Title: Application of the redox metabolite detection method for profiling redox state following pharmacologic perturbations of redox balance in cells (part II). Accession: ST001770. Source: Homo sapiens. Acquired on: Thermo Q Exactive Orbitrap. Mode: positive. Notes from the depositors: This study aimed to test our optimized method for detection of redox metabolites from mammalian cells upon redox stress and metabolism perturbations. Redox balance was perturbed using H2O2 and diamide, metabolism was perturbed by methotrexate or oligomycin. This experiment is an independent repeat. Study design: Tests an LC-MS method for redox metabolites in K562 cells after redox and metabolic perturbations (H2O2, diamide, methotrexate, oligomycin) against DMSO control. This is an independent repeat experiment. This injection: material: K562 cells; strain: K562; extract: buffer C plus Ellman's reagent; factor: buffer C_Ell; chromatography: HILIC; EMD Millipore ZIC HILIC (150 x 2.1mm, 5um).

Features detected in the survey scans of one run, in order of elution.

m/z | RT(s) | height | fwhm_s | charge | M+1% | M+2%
456.052 | 111 | 7.6e5 | 11 | - | - | -
358.367 | 111 | 7.3e5 | 21 | - | - | -
316.320 | 111 | 6.4e5 | 21 | - | - | -
722.594 | 111 | 6.1e5 | 23 | - | - | -
464.312 | 111 | 5.0e5 | 13 | - | - | -
568.338 | 111 | 4.4e5 | 11 | - | - | -
342.299 | 111 | 4.2e5 | 11 | - | - | -
524.297 | 111 | 4.2e5 | 11 | - | - | -
382.294 | 111 | 3.4e5 | 8 | - | - | -
138.102 | 111 | 3.3e5 | 13 | - | - | -
508.375 | 113 | 8.3e5 | 19 | - | - | -
510.354 | 113 | 6.1e5 | 19 | - | - | -
643.223 | 113 | 5.8e5 | 15 | - | - | -
373.305 | 113 | 4.8e5 | 13 | - | - | -
815.688 | 113 | 4.0e5 | 8 | - | - | -
239.127 | 113 | 3.5e5 | 8 | - | - | -
317.242 | 115 | 9.7e5 | 9 | - | - | -
367.131 | 115 | 8.1e5 | 9 | - | - | -
399.357 | 115 | 7.5e5 | 19 | - | - | -
209.153 | 115 | 6.1e5 | 8 | - | - | -
191.164 | 115 | 4.7e5 | 9 | - | - | -
544.337 | 115 | 4.7e5 | 15 | - | - | -
510.391 | 115 | 4.1e5 | 8 | - | - | -
237.184 | 115 | 3.3e5 | 8 | - | - | -
302.305 | 115 | 2.8e5 | 9 | - | - | -
480.344 | 117 | 9.3e5 | 15 | - | - | -
273.253 | 117 | 8.9e5 | 21 | - | - | -
219.122 | 117 | 8.8e5 | 9 | - | - | -
163.133 | 117 | 4.4e5 | 9 | - | - | -
517.329 | 117 | 2.8e5 | 11 | - | - | -
814.684 | 119 | 1.1e6 | 64 | - | - | -
812.669 | 119 | 9.4e5 | 43 | - | - | -
520.335 | 119 | 9.0e5 | 17 | - | - | -
532.083 | 119 | 8.7e5 | 13 | - | - | -
817.644 | 119 | 7.3e5 | 26 | - | - | -
454.292 | 119 | 7.1e5 | 19 | - | - | -
160.033 | 119 | 6.4e5 | 8 | - | - | -
494.140 | 119 | 6.1e5 | 8 | - | - | -
214.180 | 119 | 5.5e5 | 21 | - | - | -
564.357 | 119 | 4.7e5 | 11 | - | - | -
